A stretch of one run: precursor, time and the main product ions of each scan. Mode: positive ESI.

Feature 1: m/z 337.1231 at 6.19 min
111.110 583
112.119 555
123.119 555
125.132 583
133.084 416
137.053 722
142.939 999
149.012 777
160.973 610
161.081 527
170.992 555
176.104 527
257.237 583
266.016 527
293.186 527
295.218 638
335.299 527

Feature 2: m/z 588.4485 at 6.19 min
133.089 711
177.111 533
215.147 489
223.093 489
261.113 489
280.179 577
285.152 799
317.208 355
320.169 511
321.245 555
325.185 289
331.198 422
365.143 711
475.837 422
483.405 533
545.359 466
553.262 422
556.170 422
575.373 666
579.903 422
580.403 444
580.902 511
582.864 444
585.362 422
585.399 377
586.260 600
586.320 778
586.355 466
586.456 999

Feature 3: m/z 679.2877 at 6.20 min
105.067 76
146.093 66
157.102 73
175.149 66
179.066 73
189.116 66
211.116 69
212.050 76
218.126 76
225.173 66
234.097 73
249.142 86
277.152 76
292.124 76
311.213 62
317.205 66
337.105 643
338.110 207
340.052 80
365.135 999
365.183 100
366.138 470
457.337 76
473.265 80
496.226 69
558.033 69
653.393 69
662.355 69
663.479 86
667.952 66
676.399 52
676.517 45
677.343 52
677.391 52

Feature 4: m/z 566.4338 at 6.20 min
102.065 442
133.090 377
143.104 344
223.134 426
232.130 360
243.237 328
246.142 377
249.108 328
253.109 328
272.161 311
289.147 311
321.241 458
325.174 524
335.117 360
336.188 328
344.263 377
365.139 458
386.146 328
401.336 311
407.254 393
491.821 360
503.289 344
513.685 311
514.848 393
525.165 278
531.657 426
547.404 671
557.891 999
558.393 508
558.897 590
560.363 557
563.355 278
563.489 409

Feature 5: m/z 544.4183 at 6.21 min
99.044 192
102.069 176
124.078 224
133.081 176
157.114 176
237.085 168
239.072 168
243.231 168
265.164 200
281.178 208
299.156 216
313.196 168
329.200 168
340.727 176
353.248 184
369.224 176
396.232 184
397.785 184
408.246 192
498.486 200
501.004 168
508.369 176
509.338 208
510.792 184
527.361 192
530.315 168
534.770 184
535.877 999
536.374 839
536.886 248
537.375 168
538.347 384
538.853 336
541.883 216
542.334 256
542.423 504

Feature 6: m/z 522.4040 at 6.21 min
133.086 169
135.079 151
143.102 142
149.139 101
177.110 266
177.135 96
193.124 151
199.207 101
203.181 96
230.156 96
299.149 105
306.736 124
314.140 115
328.753 119
342.190 101
365.136 101
375.207 96
376.205 101
406.753 101
419.221 147
425.222 96
435.288 110
485.365 105
487.338 101
492.015 115
493.745 115
505.352 96
513.863 999
514.364 678
514.868 197
515.367 298
516.336 321
516.841 179
517.039 115
519.334 115
519.388 133

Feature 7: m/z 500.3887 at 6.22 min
102.067 77
124.079 86
125.081 83
133.086 166
134.089 71
177.108 105
187.099 77
188.100 77
196.052 74
199.124 71
201.053 77
221.140 114
227.129 139
265.197 74
284.727 77
295.177 71
339.712 74
342.186 80
350.757 74
378.215 74
394.797 83
414.770 160
480.346 86
483.327 80
490.781 80
491.848 999
492.351 385
492.850 207
493.850 71
494.326 160
494.417 71
494.825 253
498.393 102

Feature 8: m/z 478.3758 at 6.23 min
89.060 69
102.064 39
109.072 44
120.080 44
124.081 72
133.086 118
186.121 45
210.115 37
221.140 54
243.235 44
262.713 37
265.169 50
287.194 51
287.256 99
295.696 52
309.194 52
328.757 59
331.221 50
384.234 102
392.755 97
393.252 59
395.226 118
395.740 61
411.174 60
447.821 61
459.342 42
461.322 54
461.822 59
469.836 999
470.337 573
470.842 155
471.329 46
472.314 239
472.814 118
473.316 108
476.310 40

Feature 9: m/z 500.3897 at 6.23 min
102.067 99
111.071 116
147.118 99
189.108 112
213.111 99
214.122 108
227.123 90
230.150 112
243.149 125
244.230 99
254.135 90
258.735 99
261.104 108
262.107 90
265.177 90
283.263 116
289.162 99
306.731 108
317.712 103
355.209 95
392.257 112
397.771 125
407.451 99
414.764 164
415.768 103
420.366 103
458.150 99
473.318 99
483.325 95
490.367 95
491.851 999
492.348 452
492.850 125
494.323 401
494.824 237
498.388 99

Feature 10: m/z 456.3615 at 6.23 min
102.068 100
133.085 135
137.095 55
188.106 94
211.121 53
221.144 55
232.131 87
243.150 85
243.227 77
254.138 55
285.724 66
287.259 92
289.159 64
306.736 62
350.760 73
350.835 55
362.221 192
362.716 94
370.732 162
373.212 132
373.713 96
374.177 85
395.193 53
412.681 60
413.129 81
439.313 70
447.823 999
448.325 824
448.826 335
450.300 444
450.803 241
451.306 64
454.388 186

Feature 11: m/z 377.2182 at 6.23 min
107.049 67
144.091 58
173.091 58
183.077 77
184.122 64
195.113 61
229.078 67
235.181 64
245.216 58
297.240 999
298.243 113
315.272 74
357.352 67
359.267 67
375.366 40

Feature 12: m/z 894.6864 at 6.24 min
133.089 500
221.145 420
222.067 420
243.236 399
249.133 380
275.932 399
287.252 399
307.159 399
335.132 380
335.230 380
340.349 440
383.249 420
399.174 280
476.306 420
496.200 380
525.278 280
581.350 380
583.025 399
622.290 420
861.252 380
877.613 999
878.580 399
878.627 280
892.523 559

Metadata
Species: Homo sapiens
Acquired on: maXis
Material: skin swab
Project: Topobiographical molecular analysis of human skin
